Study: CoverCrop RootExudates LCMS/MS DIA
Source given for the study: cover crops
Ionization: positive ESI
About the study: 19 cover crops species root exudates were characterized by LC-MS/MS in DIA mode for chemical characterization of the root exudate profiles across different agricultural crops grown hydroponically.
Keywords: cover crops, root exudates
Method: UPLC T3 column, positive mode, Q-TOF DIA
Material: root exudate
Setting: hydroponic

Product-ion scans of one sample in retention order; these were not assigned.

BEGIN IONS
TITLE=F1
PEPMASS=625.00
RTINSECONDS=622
98.9618 127
133.0864 208
201.0464 175
279.0937 178
291.2297 150
340.3937 207
341.2663 216
355.2812 138
371.1621 161
385.2922 723
386.2954 138
399.2755 545
419.2712 125
438.2871 673
438.7885 310
443.3308 194
460.2988 156
463.3016 384
479.2632 355
487.2317 165
487.3579 118
501.3252 155
507.3270 852
508.3318 185
551.3536 999
552.3581 266
595.3796 818
596.3827 234
END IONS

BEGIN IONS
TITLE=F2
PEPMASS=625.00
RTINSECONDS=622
98.9617 140
133.0865 253
201.0466 173
279.0944 182
291.2309 170
340.3937 194
341.2663 192
355.2807 178
371.1639 161
385.2921 797
386.2961 133
399.2737 384
429.3196 227
438.2870 734
438.7891 340
443.2979 158
443.3333 177
460.3018 167
463.3022 351
479.2633 325
487.3595 146
501.3258 149
507.3274 741
508.3312 166
551.3536 999
552.3577 274
595.3789 946
596.3833 260
END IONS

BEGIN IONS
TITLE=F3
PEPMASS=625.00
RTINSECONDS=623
133.0864 280
186.1861 183
201.0470 233
279.0941 222
291.2311 198
340.3951 170
341.2665 188
355.2821 234
371.1633 155
385.2924 780
399.2715 228
399.3069 170
429.3188 372
438.2868 804
438.7876 354
443.2984 312
455.2411 160
460.3011 156
463.3023 335
479.2629 260
487.3582 181
501.3267 177
507.3267 709
508.3315 166
551.3535 935
552.3577 237
595.3792 999
596.3849 288
END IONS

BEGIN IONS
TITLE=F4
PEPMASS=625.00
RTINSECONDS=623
98.9616 156
133.0862 286
186.1861 287
201.0467 215
279.0936 220
291.2307 197
340.3943 162
341.2669 161
355.2814 244
371.1640 149
385.2920 760
399.3036 217
429.3180 582
438.2869 818
438.7879 374
443.3022 592
455.2406 251
463.3016 313
479.2634 175
485.2734 157
487.3583 191
507.3273 627
508.3323 145
529.3001 182
551.3530 872
552.3589 214
595.3787 999
596.3828 290
END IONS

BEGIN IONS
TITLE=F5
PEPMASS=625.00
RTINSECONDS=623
98.9619 174
133.0863 342
186.1857 410
201.0472 245
268.2644 151
279.0939 255
291.2291 222
341.2669 152
355.2818 292
371.1636 154
385.2920 808
399.3060 276
429.3182 919
430.3208 160
438.2874 931
438.7882 421
443.3014 950
455.2397 382
463.3006 351
485.2733 169
487.3573 211
507.3271 619
508.3340 157
529.2994 221
551.3523 846
552.3586 195
595.3770 999
596.3842 274
END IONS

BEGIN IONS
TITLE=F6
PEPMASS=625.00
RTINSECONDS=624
133.0871 324
186.1853 363
201.0470 212
268.2651 141
279.0947 188
291.2311 184
355.2831 279
385.2925 700
399.3074 268
429.3185 999
430.3220 190
438.2871 780
438.7883 373
443.3014 978
444.3034 172
455.2412 381
463.3014 293
485.2744 196
487.3579 199
507.2836 170
507.3282 427
529.2983 223
531.3856 142
551.3515 655
552.3585 143
573.3264 172
595.3790 780
596.3837 190
END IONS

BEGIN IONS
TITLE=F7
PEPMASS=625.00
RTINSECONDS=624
133.0865 266
186.1853 253
201.0473 163
279.0935 162
291.2310 155
355.2824 240
385.2926 630
399.3071 225
429.3185 999
430.3229 211
438.2867 651
438.7892 321
443.3026 926
444.3036 137
455.2396 297
463.3011 254
473.3440 198
485.2734 194
487.3591 194
507.2832 139
507.3011 133
507.3285 302
529.2997 253
531.3846 132
551.3525 472
573.3229 156
595.3773 583
596.3839 138
END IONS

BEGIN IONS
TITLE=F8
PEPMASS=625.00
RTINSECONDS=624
98.9618 125
133.0870 250
186.1854 191
201.0466 181
279.0947 183
355.2821 206
385.2923 588
395.1860 131
399.3079 228
429.3187 999
430.3218 221
438.2872 620
438.7878 264
443.3027 800
455.2400 248
463.3030 247
473.3441 279
485.2749 231
487.3569 165
507.2806 139
507.3286 285
529.2989 275
531.3862 126
551.3484 482
573.3260 205
595.3775 488
596.3810 135
617.3521 130
END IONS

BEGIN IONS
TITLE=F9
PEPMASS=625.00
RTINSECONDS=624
98.9617 134
133.0870 244
201.0471 167
279.0942 133
355.2819 197
385.2924 559
395.1850 140
399.3079 222
429.3190 999
430.3223 215
438.2874 595
438.7891 262
443.3058 667
455.2405 188
463.2639 144
463.3014 187
473.3452 397
485.2742 225
487.3283 207
487.3607 130
507.2833 180
507.3294 264
529.2986 262
551.3566 256
573.3251 212
595.3397 153
595.3802 376
617.3518 133
END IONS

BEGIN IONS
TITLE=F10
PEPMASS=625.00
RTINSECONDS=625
133.0872 250
201.0463 188
279.0945 181
355.2827 201
385.2924 586
395.1847 187
399.3091 291
429.3186 999
430.3221 194
438.2869 573
438.7889 260
443.2997 333
443.3185 306
463.3025 162
473.3440 544
485.2750 220
487.3289 392
487.3598 142
507.2895 270
507.3291 290
529.2989 293
529.8011 151
531.3836 156
551.3066 154
551.3323 185
551.3561 244
573.3242 200
595.3756 387
END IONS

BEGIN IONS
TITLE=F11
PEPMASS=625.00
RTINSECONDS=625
133.0867 240
201.0467 168
279.0941 159
355.2813 187
385.2922 519
395.1839 190
399.3080 278
429.3184 999
430.3214 213
438.2871 543
438.7894 254
443.3011 228
443.3312 316
473.3441 657
474.3488 141
485.2749 202
487.3315 621
507.2845 175
507.3278 293
517.3694 148
529.2988 274
529.8016 128
531.3838 148
551.3098 177
551.3554 262
561.3968 136
573.3246 205
595.3780 309
END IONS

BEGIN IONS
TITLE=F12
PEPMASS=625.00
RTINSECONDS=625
98.9623 126
133.0867 256
201.0471 159
279.0930 167
355.2817 190
385.2923 442
395.1846 211
399.3080 301
429.3186 999
430.3223 225
438.2870 497
438.7895 232
443.3288 388
473.3444 715
474.3501 153
485.2743 165
487.3305 730
507.2826 152
507.3296 276
517.3705 234
529.2980 264
531.3829 184
551.3107 184
551.3546 315
561.3950 135
573.3252 188
575.4125 136
595.3787 300
END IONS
